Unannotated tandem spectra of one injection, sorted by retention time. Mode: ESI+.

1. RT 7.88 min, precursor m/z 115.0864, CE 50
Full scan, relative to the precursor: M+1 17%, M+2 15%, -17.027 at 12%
above 50% of base peak: 70.0650 | below 15%: 115.0868 / 97.0765 / 57.9879

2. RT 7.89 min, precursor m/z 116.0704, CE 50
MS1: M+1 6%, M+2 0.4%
above 50% of base peak: 70.0650 | 15-50%: 116.0705

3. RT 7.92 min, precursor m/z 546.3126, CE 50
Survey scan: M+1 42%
above 50% of base peak: 70.0652 | 15-50%: 86.0963 / 387.6939 / 115.8421

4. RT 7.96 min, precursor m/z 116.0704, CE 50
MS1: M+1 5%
above 50% of base peak: 70.0650 | 15-50%: 116.0705

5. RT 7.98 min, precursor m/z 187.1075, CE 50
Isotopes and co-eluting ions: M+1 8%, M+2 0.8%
above 50% of base peak: 70.0650 | below 15%: 187.1075

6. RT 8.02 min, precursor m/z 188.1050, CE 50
above 50% of base peak: 70.0650 / 71.0683

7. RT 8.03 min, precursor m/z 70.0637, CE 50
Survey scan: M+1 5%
above 50% of base peak: 70.0650 | below 15%: 68.0495 / 43.0542

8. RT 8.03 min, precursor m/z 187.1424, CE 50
above 50% of base peak: 70.0650

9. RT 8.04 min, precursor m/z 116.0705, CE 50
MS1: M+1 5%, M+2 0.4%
above 50% of base peak: 70.0650 | 15-50%: 116.0705

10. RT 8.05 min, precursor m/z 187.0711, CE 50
above 50% of base peak: 70.0650

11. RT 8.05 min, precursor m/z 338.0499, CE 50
above 50% of base peak: 228.4313 | 15-50%: 228.4000 / 50.4063 / 98.6401 / 52.3848

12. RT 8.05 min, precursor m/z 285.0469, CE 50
above 50% of base peak: 140.1433 / 260.9925 / 71.0860 | 15-50%: 84.0811

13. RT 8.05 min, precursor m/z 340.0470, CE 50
above 50% of base peak: 70.0651 / 110.0717 / 130.0444 / 181.1342

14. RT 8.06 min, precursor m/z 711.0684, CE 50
above 50% of base peak: 228.4049 / 228.4357 | 15-50%: 137.0506 / 163.0209 / 75.3046 / 95.1842 / 95.6575 / 75.3690 / 77.4743

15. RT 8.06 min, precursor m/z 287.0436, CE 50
above 50% of base peak: 228.4185 | 15-50%: 65.9684 | below 15%: 70.0652 / 74.8269 / 96.0812 / 81.6848

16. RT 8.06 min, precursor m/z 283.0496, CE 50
above 50% of base peak: 228.4236 | below 15%: 89.3894 / 68.8184 / 77.5409 / 90.6615 / 230.2670 / 93.8519 / 94.4824 / 60.4420

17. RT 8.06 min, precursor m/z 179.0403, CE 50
above 50% of base peak: 48.8152 / 43.9759

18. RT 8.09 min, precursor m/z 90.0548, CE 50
above 50% of base peak: 44.0494

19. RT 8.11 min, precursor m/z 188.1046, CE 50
above 50% of base peak: 70.0650 / 71.0683 | below 15%: 146.0596 / 118.0649

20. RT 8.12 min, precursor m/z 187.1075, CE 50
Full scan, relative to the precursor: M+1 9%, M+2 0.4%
above 50% of base peak: 70.0650 | below 15%: 187.1073

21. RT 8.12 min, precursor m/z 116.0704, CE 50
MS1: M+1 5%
above 50% of base peak: 70.0650 | 15-50%: 116.0704

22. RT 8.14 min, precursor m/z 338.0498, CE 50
above 50% of base peak: 228.4062 / 93.0999 / 57.5981 / 99.2249 / 114.9824 / 96.6298 / 52.8077

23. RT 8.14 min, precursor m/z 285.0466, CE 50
above 50% of base peak: 228.4305 | 15-50%: 228.3992 / 140.1436 / 84.0808 / 73.7222 / 102.3789 / 87.0442 / 124.7389

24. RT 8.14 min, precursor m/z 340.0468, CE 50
above 50% of base peak: 110.0714 / 181.1320 / 70.0649 | 15-50%: 330.0751 / 52.0275 / 314.8941 / 86.9568

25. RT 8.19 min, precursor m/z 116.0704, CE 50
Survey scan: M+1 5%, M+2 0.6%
above 50% of base peak: 70.0650 | 15-50%: 116.0705

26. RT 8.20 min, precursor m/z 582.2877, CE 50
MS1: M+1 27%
above 50% of base peak: 228.4174 | 15-50%: 70.0651 / 78.1058 / 129.0332 / 173.7219 / 158.6350

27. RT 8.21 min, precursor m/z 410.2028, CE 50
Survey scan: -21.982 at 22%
above 50% of base peak: 80.9479 / 228.4071 | 15-50%: 90.9768 / 68.6424 / 80.6459 | below 15%: 185.1301

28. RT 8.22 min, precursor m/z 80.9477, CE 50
above 50% of base peak: 80.9477 | below 15%: 40.5402 / 45.9621 / 47.3445

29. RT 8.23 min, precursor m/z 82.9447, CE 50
above 50% of base peak: 82.9448 | below 15%: 73.5171

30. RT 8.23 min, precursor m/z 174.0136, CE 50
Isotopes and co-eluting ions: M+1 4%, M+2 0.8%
above 50% of base peak: 174.0136 | 15-50%: 59.5518 / 48.0612 / 47.2185 / 145.6800 / 84.6108 / 130.0183

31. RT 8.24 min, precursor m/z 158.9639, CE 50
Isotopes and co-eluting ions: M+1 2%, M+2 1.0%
above 50% of base peak: 90.9765 | below 15%: 47.0983

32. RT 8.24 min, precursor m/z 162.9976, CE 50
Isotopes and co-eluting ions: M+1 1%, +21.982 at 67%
above 50% of base peak: 62.9816 | below 15%: 162.9983 / 41.2469 / 90.7615 / 69.0827 / 41.2511 / 54.8310

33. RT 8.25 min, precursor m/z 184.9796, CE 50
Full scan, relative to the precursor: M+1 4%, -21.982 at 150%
above 50% of base peak: 62.9816 / 184.9792 | below 15%: 90.0280 / 86.0972 / 94.0839

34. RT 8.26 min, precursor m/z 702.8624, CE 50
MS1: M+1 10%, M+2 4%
above 50% of base peak: 90.9766 / 226.9515 | 15-50%: 158.9640 | below 15%: 199.9607

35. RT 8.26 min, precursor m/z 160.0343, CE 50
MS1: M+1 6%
above 50% of base peak: 160.0342 | below 15%: 90.9766 / 50.8406 / 41.4949

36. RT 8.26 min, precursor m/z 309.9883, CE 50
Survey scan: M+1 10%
above 50% of base peak: 174.0136 | 15-50%: 195.9957 | below 15%: 305.1255 / 64.0703

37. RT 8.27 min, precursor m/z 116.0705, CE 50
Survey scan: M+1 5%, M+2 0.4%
above 50% of base peak: 70.0651 | 15-50%: 116.0706

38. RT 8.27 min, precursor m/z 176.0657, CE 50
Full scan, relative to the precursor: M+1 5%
above 50% of base peak: 176.0660 | 15-50%: 101.1380 / 43.0176 / 123.1212

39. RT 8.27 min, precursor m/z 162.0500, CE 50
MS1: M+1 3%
above 50% of base peak: 162.0503 | 15-50%: 60.0094 / 54.8989 / 110.9937

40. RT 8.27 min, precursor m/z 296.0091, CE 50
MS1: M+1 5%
above 50% of base peak: 160.0345 | 15-50%: 228.4057 | below 15%: 228.4366 / 58.4836 / 121.3488 / 160.4927 / 94.2002

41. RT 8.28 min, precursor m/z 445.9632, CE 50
above 50% of base peak: 174.0134 | 15-50%: 184.9802 / 405.3660 / 123.0609

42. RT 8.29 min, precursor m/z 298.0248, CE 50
above 50% of base peak: 162.0506 | 15-50%: 228.4122 | below 15%: 210.9617 / 180.6507 / 125.5022 / 66.6931

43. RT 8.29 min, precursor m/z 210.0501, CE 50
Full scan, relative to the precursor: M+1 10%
above 50% of base peak: 210.0502 | 15-50%: 59.0805 / 172.1249 / 66.2087

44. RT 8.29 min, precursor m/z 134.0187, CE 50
above 50% of base peak: 134.0190 / 109.1908 / 48.0227 / 102.7612 / 60.9950

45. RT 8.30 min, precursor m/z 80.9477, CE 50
above 50% of base peak: 80.9477 | below 15%: 42.7070 / 60.6138 / 52.2762

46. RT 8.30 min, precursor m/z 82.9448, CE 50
above 50% of base peak: 82.9448 | below 15%: 61.4753 / 75.7891 / 52.4398 / 69.4023

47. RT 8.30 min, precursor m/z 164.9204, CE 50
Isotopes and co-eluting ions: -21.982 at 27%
above 50% of base peak: 95.0491 / 123.0438 / 164.9209 / 119.0493 | 15-50%: 57.9308

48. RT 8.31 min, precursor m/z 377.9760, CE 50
above 50% of base peak: 290.9307 / 160.1374 / 306.1004 / 165.1945

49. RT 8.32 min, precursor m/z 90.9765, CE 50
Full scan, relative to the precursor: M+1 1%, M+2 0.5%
above 50% of base peak: 90.9767 | 15-50%: 81.8988 / 47.8992 / 57.9186

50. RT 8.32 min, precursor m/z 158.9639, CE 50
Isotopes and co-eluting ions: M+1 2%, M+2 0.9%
above 50% of base peak: 90.9766 | below 15%: 87.4404 / 41.8288 / 41.0273

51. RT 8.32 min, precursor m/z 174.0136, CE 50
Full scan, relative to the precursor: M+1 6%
above 50% of base peak: 164.2052 / 53.9161 / 174.0142 / 76.0954

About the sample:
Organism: Escherichia coli
MS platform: Thermo Orbitrap Exploris 240
Strain: clinical isolate
Material: culture supernatant
Time: 4 h
Dose: 4x MIC
Project: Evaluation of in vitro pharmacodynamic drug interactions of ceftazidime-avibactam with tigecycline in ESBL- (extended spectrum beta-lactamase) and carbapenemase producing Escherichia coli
